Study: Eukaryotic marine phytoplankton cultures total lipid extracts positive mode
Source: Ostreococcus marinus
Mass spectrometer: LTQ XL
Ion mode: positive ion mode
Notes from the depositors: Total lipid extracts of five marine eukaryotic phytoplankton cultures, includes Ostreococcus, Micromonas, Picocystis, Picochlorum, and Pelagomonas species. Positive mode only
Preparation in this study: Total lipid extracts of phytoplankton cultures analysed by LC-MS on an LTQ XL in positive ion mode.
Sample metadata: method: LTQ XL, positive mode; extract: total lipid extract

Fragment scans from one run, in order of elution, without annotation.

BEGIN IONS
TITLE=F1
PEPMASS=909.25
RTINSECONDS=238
613.165 999
891.200 324
629.169 299
631.168 230
630.201 224
614.284 44
553.249 26
580.255 14
892.123 12
632.135 11
END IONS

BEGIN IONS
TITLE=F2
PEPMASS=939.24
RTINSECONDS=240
629.213 999
661.178 506
660.316 235
821.476 206
907.428 204
643.213 196
574.217 121
630.204 94
543.173 88
852.336 82
662.209 62
601.197 61
906.819 46
628.197 35
659.273 33
633.145 32
921.276 28
853.493 25
644.217 24
575.311 21
908.417 19
602.278 19
822.532 18
905.413 17
879.435 15
631.174 12
573.399 11
END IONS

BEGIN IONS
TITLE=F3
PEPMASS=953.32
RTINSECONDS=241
675.138 999
643.201 280
674.364 158
629.300 96
647.201 93
588.253 91
615.215 78
921.265 67
619.305 63
925.321 52
646.367 46
676.171 31
560.233 24
587.238 23
893.404 11
657.189 11
866.194 10
END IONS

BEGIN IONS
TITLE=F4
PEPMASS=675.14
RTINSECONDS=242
643.214 999
629.208 830
647.152 782
588.214 710
615.148 517
619.241 373
587.185 236
560.213 189
657.240 114
601.071 86
555.114 71
598.346 66
630.132 39
644.193 36
642.143 28
616.041 25
539.301 25
589.047 20
599.300 17
625.304 16
597.467 14
538.102 13
537.130 12
648.282 12
526.124 11
620.089 10
END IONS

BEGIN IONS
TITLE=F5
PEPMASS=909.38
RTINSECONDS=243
613.156 999
891.258 469
629.196 319
631.200 317
630.274 274
614.193 231
632.214 60
890.636 51
892.279 44
599.082 24
553.165 21
580.206 14
581.115 11
600.240 10
585.276 10
END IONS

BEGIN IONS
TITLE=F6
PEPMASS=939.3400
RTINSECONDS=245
629.188 999
661.204 597
630.302 289
907.236 262
660.367 239
821.342 212
643.227 206
662.168 154
574.320 137
543.186 88
601.278 85
852.369 81
659.304 71
644.253 70
908.249 55
822.530 53
921.215 52
575.342 49
853.343 47
633.177 38
628.119 26
544.277 22
602.310 19
573.191 18
627.319 18
631.312 17
879.360 14
599.129 13
END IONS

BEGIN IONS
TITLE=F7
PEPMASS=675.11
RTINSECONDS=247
643.192 999
629.206 878
647.154 768
588.195 631
615.173 576
619.281 400
587.124 304
560.212 223
657.175 126
601.092 79
539.205 56
598.288 55
555.289 42
630.147 31
616.234 30
597.213 20
583.122 18
644.356 15
641.985 15
537.278 14
557.398 12
END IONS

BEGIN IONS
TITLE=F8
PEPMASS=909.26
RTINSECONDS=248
613.203 999
629.207 450
891.311 433
630.233 364
631.152 335
890.705 77
614.209 60
599.260 29
553.178 25
580.157 20
632.125 20
628.195 14
877.287 12
END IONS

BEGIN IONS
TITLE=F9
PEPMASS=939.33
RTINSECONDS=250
629.161 999
661.194 429
907.190 262
660.274 238
630.302 206
821.436 199
643.231 176
574.159 127
662.223 121
543.234 103
908.378 73
852.355 65
659.269 64
644.201 52
575.237 50
601.222 43
853.442 37
822.397 36
633.154 30
921.074 24
627.489 23
921.961 16
544.226 16
631.429 14
905.327 12
END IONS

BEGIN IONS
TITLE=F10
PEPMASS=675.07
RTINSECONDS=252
643.125 999
629.177 967
647.138 888
615.171 605
588.280 529
619.280 459
587.256 321
560.291 170
657.233 107
601.187 104
598.293 65
539.131 50
555.212 43
616.265 35
642.063 27
599.227 22
511.279 14
553.247 14
557.204 13
644.418 11
631.595 10
END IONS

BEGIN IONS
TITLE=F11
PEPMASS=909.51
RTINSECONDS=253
613.217 999
891.231 577
629.210 484
630.231 397
631.158 391
614.209 361
632.201 107
892.359 59
599.349 36
580.221 22
553.282 22
554.219 16
581.249 13
907.638 13
877.129 12
600.322 11
585.292 10
570.276 10
END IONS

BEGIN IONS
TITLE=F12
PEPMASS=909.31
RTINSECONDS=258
613.183 999
629.130 527
891.267 440
630.228 384
631.207 331
614.284 164
890.594 62
632.280 57
553.230 29
892.170 27
599.256 24
581.206 17
907.626 15
877.365 14
580.225 12
889.263 11
END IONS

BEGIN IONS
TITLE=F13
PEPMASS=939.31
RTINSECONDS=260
629.199 999
661.143 544
907.346 301
630.284 260
660.179 195
643.242 184
821.398 179
662.122 139
574.155 119
543.256 101
852.425 74
601.183 66
908.313 58
633.190 55
644.240 53
575.332 51
628.105 47
822.470 46
658.996 39
853.415 35
544.366 28
921.415 26
627.216 20
602.194 19
911.198 11
END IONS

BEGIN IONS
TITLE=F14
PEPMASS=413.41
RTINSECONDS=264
395.319 999
396.443 149
301.165 133
397.470 89
265.252 52
398.236 44
295.102 44
223.247 32
278.167 27
378.136 25
328.346 21
207.237 19
259.280 18
315.224 17
342.413 16
312.184 16
381.254 16
185.104 15
399.144 15
370.409 14
272.155 13
386.414 12
352.204 12
229.106 12
142.964 11
353.266 11
210.021 11
274.124 11
END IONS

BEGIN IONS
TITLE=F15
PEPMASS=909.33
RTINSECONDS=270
613.195 999
629.216 822
891.223 571
630.260 526
631.208 411
614.207 254
632.189 69
599.207 46
892.190 37
628.216 32
553.240 29
311.241 24
907.517 23
889.327 21
570.098 14
600.321 14
580.242 14
554.374 12
310.300 12
611.362 11
877.450 11
END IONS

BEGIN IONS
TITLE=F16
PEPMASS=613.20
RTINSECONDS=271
553.201 999
554.260 170
581.118 111
525.175 36
537.201 29
481.170 19
582.273 13
563.201 13
498.270 12
END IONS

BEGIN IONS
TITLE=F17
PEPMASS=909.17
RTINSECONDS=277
613.191 999
629.161 899
630.188 507
891.326 473
631.251 442
890.614 71
614.202 51
599.137 41
553.201 27
877.386 23
632.261 20
311.331 19
580.183 18
889.388 18
585.217 17
309.202 16
581.234 15
310.673 14
570.179 11
601.140 10
627.118 10
END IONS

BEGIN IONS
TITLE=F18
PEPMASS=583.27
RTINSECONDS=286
565.398 999
491.231 201
547.363 175
477.156 149
429.315 133
357.203 118
413.322 106
459.273 82
473.345 67
359.279 67
221.137 64
425.378 62
385.176 55
443.319 55
377.272 52
509.236 46
411.249 45
235.102 45
209.104 44
431.334 43
239.059 41
201.052 40
237.151 40
293.139 39
307.078 38
267.231 37
301.307 36
172.956 36
END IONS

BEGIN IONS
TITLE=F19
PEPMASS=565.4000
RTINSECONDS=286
547.429 999
509.491 549
473.329 472
413.143 412
173.040 278
375.238 228
431.380 201
529.467 184
498.775 176
429.288 173
407.390 172
219.193 170
201.224 161
385.238 156
425.370 153
359.241 146
427.224 145
349.392 143
290.295 138
239.295 137
169.059 135
225.031 131
241.140 127
395.180 125
366.425 123
507.609 120
266.915 117
338.222 117
END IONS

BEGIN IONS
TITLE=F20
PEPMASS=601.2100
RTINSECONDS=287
583.263 999
565.347 194
582.597 119
525.093 67
491.272 58
509.317 56
526.332 39
429.338 37
443.308 27
413.344 19
271.331 18
357.232 16
345.308 14
587.320 14
291.143 13
263.083 13
331.077 13
221.206 13
425.325 13
309.205 12
293.290 12
568.172 12
227.211 11
307.336 11
385.045 11
586.288 11
359.706 11
430.093 11
END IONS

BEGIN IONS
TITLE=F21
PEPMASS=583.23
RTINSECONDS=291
565.291 999
491.270 177
547.361 158
477.225 147
429.287 140
357.250 110
413.261 104
473.324 101
385.300 72
427.356 63
459.242 60
443.388 56
355.272 50
377.224 49
509.280 46
209.052 46
375.285 44
239.060 42
303.106 41
359.210 41
529.356 41
221.159 41
187.007 40
431.184 38
237.160 38
172.965 37
293.198 37
197.128 37
END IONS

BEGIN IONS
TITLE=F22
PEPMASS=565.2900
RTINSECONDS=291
547.432 999
473.256 485
509.344 376
427.283 288
413.332 280
218.894 213
249.118 164
529.303 163
291.165 158
347.112 157
245.219 144
183.136 143
459.263 141
377.351 140
385.395 135
235.282 130
341.140 118
425.238 115
187.162 109
178.125 104
443.291 99
293.099 98
507.448 97
375.318 97
191.062 89
349.907 88
196.989 88
304.186 84
END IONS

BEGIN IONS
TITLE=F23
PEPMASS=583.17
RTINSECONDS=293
565.391 999
459.297 250
413.356 226
491.169 204
385.282 199
547.343 170
357.345 130
221.199 123
375.224 117
377.328 108
411.301 103
235.090 100
267.261 100
287.105 85
427.326 85
307.319 78
355.336 75
189.057 75
209.061 71
174.978 70
263.176 69
279.060 67
537.284 66
281.207 60
473.278 60
359.339 59
321.345 56
176.941 55
END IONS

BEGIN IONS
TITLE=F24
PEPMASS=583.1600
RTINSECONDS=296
565.325 999
491.328 166
547.414 164
429.209 145
357.136 111
477.197 107
413.192 97
473.370 86
235.110 57
431.258 56
459.240 54
359.189 53
385.292 52
443.213 48
293.103 48
307.155 48
263.172 43
291.258 41
221.099 41
239.218 40
187.140 40
377.371 38
265.216 38
211.134 36
445.412 36
371.166 35
223.197 35
529.257 35
END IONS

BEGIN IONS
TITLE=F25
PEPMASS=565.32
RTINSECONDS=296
547.376 999
473.508 683
459.220 616
509.353 478
443.272 477
413.265 437
385.379 362
359.054 361
209.096 347
357.312 268
265.101 264
291.219 257
279.221 251
429.281 233
331.349 228
367.318 212
345.427 200
187.193 197
419.416 195
219.158 188
293.262 181
537.311 180
427.401 172
529.187 170
379.406 164
445.673 163
275.044 162
173.168 153
END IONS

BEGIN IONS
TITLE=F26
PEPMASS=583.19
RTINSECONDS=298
565.320 999
413.188 188
357.394 129
473.335 129
237.207 123
547.267 115
459.111 111
491.339 107
477.508 106
265.179 87
333.275 85
443.266 73
429.410 71
529.466 70
431.301 66
369.324 64
193.236 64
168.978 63
209.182 63
171.141 60
175.068 58
197.204 57
387.379 55
221.026 54
391.322 53
359.064 53
424.851 52
225.169 52
END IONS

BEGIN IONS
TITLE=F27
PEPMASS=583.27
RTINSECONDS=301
565.330 999
547.358 170
491.260 165
477.269 145
429.309 137
357.184 117
473.290 109
413.224 95
359.130 64
385.308 60
509.289 57
459.227 56
293.161 51
237.092 48
221.079 48
307.132 46
425.254 45
443.252 43
427.343 41
265.124 40
234.974 38
377.174 38
431.441 38
251.203 38
529.353 37
289.178 37
291.217 36
285.154 35
END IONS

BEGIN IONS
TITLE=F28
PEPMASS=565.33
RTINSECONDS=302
547.223 999
473.351 696
413.340 614
219.021 345
221.196 306
251.140 306
459.301 261
385.200 257
443.131 244
291.161 198
279.168 197
277.316 196
223.162 192
347.187 174
171.055 172
159.031 171
509.424 171
507.224 170
275.181 163
317.248 154
311.323 150
295.129 148
375.194 146
183.109 140
269.265 139
152.049 137
387.138 129
457.273 127
END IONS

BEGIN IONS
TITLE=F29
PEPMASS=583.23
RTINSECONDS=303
565.294 999
357.257 229
429.310 155
491.201 115
413.451 113
393.218 112
265.190 87
547.229 87
443.237 83
355.279 76
385.301 74
235.133 69
377.216 67
399.205 64
333.160 61
411.400 56
172.961 55
555.670 55
287.341 52
401.332 50
537.337 46
529.395 46
405.224 44
409.342 44
425.416 44
293.331 43
183.195 43
364.355 41
END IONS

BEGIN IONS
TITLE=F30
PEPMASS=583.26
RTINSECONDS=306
565.323 999
491.310 202
547.465 138
357.275 115
429.338 108
477.217 101
413.294 92
473.298 76
459.344 56
425.340 55
385.295 50
411.323 47
221.119 45
371.285 45
509.325 44
359.162 40
427.290 37
293.194 37
187.144 37
239.110 36
443.336 36
263.269 35
237.077 34
235.120 34
199.164 34
291.120 33
377.219 32
307.172 31
END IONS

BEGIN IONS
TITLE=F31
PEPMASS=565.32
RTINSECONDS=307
473.295 999
547.383 690
413.252 570
357.263 361
509.325 274
427.376 252
529.400 239
355.179 238
385.303 208
167.138 199
219.260 191
293.229 191
275.108 191
231.146 180
321.219 176
303.364 173
377.130 173
365.172 140
367.308 138
235.140 138
391.398 130
349.217 129
290.934 125
223.067 122
489.250 120
401.469 119
240.971 119
267.044 119
END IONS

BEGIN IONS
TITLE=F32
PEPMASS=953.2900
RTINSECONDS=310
643.162 999
675.157 973
674.402 123
921.394 122
615.162 97
647.201 87
657.250 85
835.413 71
644.256 69
925.231 64
676.296 63
629.212 62
588.168 46
560.256 41
920.788 36
557.305 25
619.293 23
893.362 22
641.319 20
935.183 20
587.104 20
646.225 19
673.310 18
866.405 13
616.281 10
END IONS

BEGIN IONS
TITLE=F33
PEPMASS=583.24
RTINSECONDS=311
565.448 999
491.240 191
547.415 186
429.320 181
477.254 141
564.803 136
413.201 129
473.350 116
357.282 108
459.312 74
443.265 74
385.330 70
431.276 69
509.341 64
307.304 63
358.930 63
265.157 61
235.237 60
373.235 58
427.289 57
221.104 55
411.446 54
173.003 53
319.131 53
187.111 53
209.136 48
197.143 46
223.182 46
END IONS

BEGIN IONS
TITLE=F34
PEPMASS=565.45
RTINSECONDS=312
473.384 999
547.457 888
385.294 809
509.215 794
413.337 696
219.089 623
357.259 532
237.176 530
327.300 517
279.123 453
459.135 430
291.173 386
347.353 383
353.318 374
425.364 354
249.014 353
471.384 341
443.277 335
281.195 317
529.495 308
329.020 307
409.380 298
356.058 292
396.944 251
321.193 244
497.602 242
256.195 237
307.274 230
END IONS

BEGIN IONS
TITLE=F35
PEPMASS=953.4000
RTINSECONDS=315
675.121 999
643.159 986
644.310 161
921.354 147
676.187 115
835.381 78
615.312 69
647.112 68
629.180 64
657.234 63
588.150 60
925.409 56
619.277 33
557.221 31
893.461 20
560.207 19
920.751 19
587.195 19
646.327 18
616.288 14
866.381 12
658.296 11
END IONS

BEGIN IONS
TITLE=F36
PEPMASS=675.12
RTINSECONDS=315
643.197 999
647.150 464
629.180 439
615.241 359
588.313 275
619.210 173
587.158 155
560.129 134
557.251 125
529.185 113
657.240 101
648.185 82
644.192 80
616.225 69
558.147 48
555.255 44
530.182 43
630.327 30
642.194 27
620.170 26
601.347 17
539.155 17
658.409 16
598.369 15
599.352 14
589.353 12
561.140 11
602.628 10
END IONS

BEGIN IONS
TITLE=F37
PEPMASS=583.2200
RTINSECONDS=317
565.277 999
547.391 144
477.337 143
491.338 143
429.338 112
413.390 100
473.282 99
459.256 65
425.287 49
221.100 49
377.224 48
375.406 47
265.183 45
293.088 45
385.215 43
357.355 43
197.090 42
341.321 42
359.212 42
411.302 41
371.234 39
289.235 37
223.158 36
249.198 36
509.380 36
275.311 35
189.127 33
529.444 33
END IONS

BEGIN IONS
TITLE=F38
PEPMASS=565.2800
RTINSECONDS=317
413.170 999
547.272 937
473.351 877
509.343 469
385.318 438
357.317 351
459.378 313
253.084 265
481.398 262
261.010 249
317.737 245
425.208 231
529.252 228
446.373 191
519.758 191
365.315 189
491.328 183
384.286 183
164.969 181
236.848 172
334.055 166
536.790 165
467.356 162
379.178 155
517.290 153
414.159 150
247.123 147
225.217 139
END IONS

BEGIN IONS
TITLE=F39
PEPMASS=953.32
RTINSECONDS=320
675.121 999
643.182 959
921.306 161
644.274 77
647.167 75
615.231 70
657.271 67
629.171 62
835.401 59
588.247 45
676.257 36
925.380 30
557.256 23
560.246 23
587.263 19
935.419 18
619.232 18
641.281 13
893.523 10
646.242 10
END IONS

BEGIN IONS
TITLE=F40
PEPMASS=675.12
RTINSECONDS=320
643.224 999
647.129 604
629.237 453
615.194 426
588.222 341
619.239 254
557.285 232
560.227 174
587.096 154
529.273 141
657.290 129
555.170 44
644.265 41
601.204 40
603.310 40
631.169 39
616.218 34
598.337 29
539.198 22
583.035 21
558.366 20
660.232 17
589.210 16
641.981 16
648.254 13
625.125 13
597.211 12
561.286 10
END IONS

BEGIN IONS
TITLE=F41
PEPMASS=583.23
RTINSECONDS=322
565.403 999
357.325 177
491.374 168
547.315 165
473.215 147
564.689 126
429.359 121
477.333 112
413.199 95
443.245 77
459.358 72
509.188 70
377.135 66
220.998 64
195.064 62
265.235 60
239.177 58
209.178 57
247.209 54
293.225 51
427.307 50
385.249 48
411.200 48
367.294 45
303.210 44
235.199 44
307.281 44
279.255 43
END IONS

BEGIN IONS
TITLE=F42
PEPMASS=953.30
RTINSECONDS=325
675.075 999
643.206 856
921.253 128
835.415 71
615.241 70
647.188 67
657.247 60
629.240 60
644.257 50
925.317 45
588.281 44
676.178 36
557.251 23
619.201 21
587.178 17
893.420 15
560.320 13
646.201 13
935.265 12
641.118 12
END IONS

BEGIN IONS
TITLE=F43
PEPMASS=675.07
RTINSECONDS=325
643.156 999
647.130 530
629.210 505
615.182 402
588.193 339
619.206 198
557.141 193
587.078 154
560.188 148
657.251 126
529.328 101
603.362 64
616.240 46
558.108 32
601.167 23
598.231 20
644.214 18
597.227 17
555.235 16
530.187 12
569.354 11
604.376 10
END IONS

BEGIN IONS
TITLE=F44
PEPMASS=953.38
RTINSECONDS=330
675.137 999
643.159 943
921.258 142
644.221 115
657.174 95
676.204 72
615.251 61
835.495 60
629.289 52
647.122 52
925.296 43
588.193 42
557.204 24
935.311 21
560.230 21
619.205 20
893.490 16
616.203 12
587.159 12
625.247 12
646.176 11
658.255 10
END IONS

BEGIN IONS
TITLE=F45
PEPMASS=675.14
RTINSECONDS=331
643.168 999
615.180 554
647.265 528
629.164 420
588.210 313
657.165 207
557.271 202
560.270 158
619.138 150
529.247 147
587.219 129
616.342 57
603.234 57
644.203 54
601.333 51
555.212 43
630.203 40
598.228 38
530.279 29
558.303 27
642.105 27
648.188 21
631.373 18
537.378 14
539.282 13
619.998 10
END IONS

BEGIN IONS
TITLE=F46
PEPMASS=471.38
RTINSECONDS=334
442.257 999
443.309 907
452.716 758
439.318 535
416.120 511
437.488 470
453.498 391
372.145 291
436.131 290
378.799 258
412.480 252
294.891 252
409.101 241
331.206 233
411.212 227
322.110 227
230.972 216
427.446 213
413.263 207
299.175 178
171.932 155
361.163 152
267.243 146
329.703 144
410.390 142
414.039 136
204.036 136
298.075 133
END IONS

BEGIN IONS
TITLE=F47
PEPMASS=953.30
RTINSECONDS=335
675.199 999
643.117 877
921.233 151
657.141 116
615.149 90
629.270 68
674.220 62
644.115 61
647.169 61
835.478 47
557.206 35
588.322 34
676.290 33
925.246 27
893.429 24
934.931 23
619.172 20
587.173 16
673.386 14
560.362 12
616.175 12
641.236 12
END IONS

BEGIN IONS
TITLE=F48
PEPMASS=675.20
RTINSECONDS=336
643.243 999
647.120 460
615.153 457
629.223 384
588.179 315
557.290 244
657.264 231
619.263 223
587.228 154
560.314 154
529.217 129
616.190 84
642.602 62
603.367 41
648.216 40
555.212 30
601.191 27
644.342 22
630.145 14
597.418 12
539.497 12
598.264 12
END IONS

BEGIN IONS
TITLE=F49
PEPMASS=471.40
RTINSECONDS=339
261.130 999
442.403 927
427.236 843
453.321 783
454.370 713
273.118 677
426.106 616
397.706 575
313.346 423
332.359 413
424.064 364
443.200 348
410.328 325
312.265 300
438.529 299
316.243 296
256.221 283
199.103 244
288.285 243
269.955 243
411.363 240
417.341 240
379.384 235
413.241 222
243.036 220
348.099 219
356.431 206
346.920 199
END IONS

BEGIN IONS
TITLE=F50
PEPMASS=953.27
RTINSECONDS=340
675.078 999
643.193 942
921.169 161
657.230 112
629.309 64
615.143 62
647.139 55
644.174 52
835.509 52
588.347 45
675.987 32
557.347 24
619.282 23
587.361 22
925.298 21
893.362 19
560.169 19
935.205 15
641.159 13
646.113 13
673.121 12
END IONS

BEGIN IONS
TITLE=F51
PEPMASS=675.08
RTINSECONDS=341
643.127 999
647.155 506
629.177 368
615.185 347
588.195 318
657.190 233
557.294 209
619.162 196
529.314 184
560.154 117
587.107 83
616.258 69
598.190 43
644.071 27
601.020 24
603.207 19
555.344 18
583.268 18
625.111 18
630.215 16
569.298 16
646.015 13
570.156 13
558.033 12
658.184 11
648.185 11
END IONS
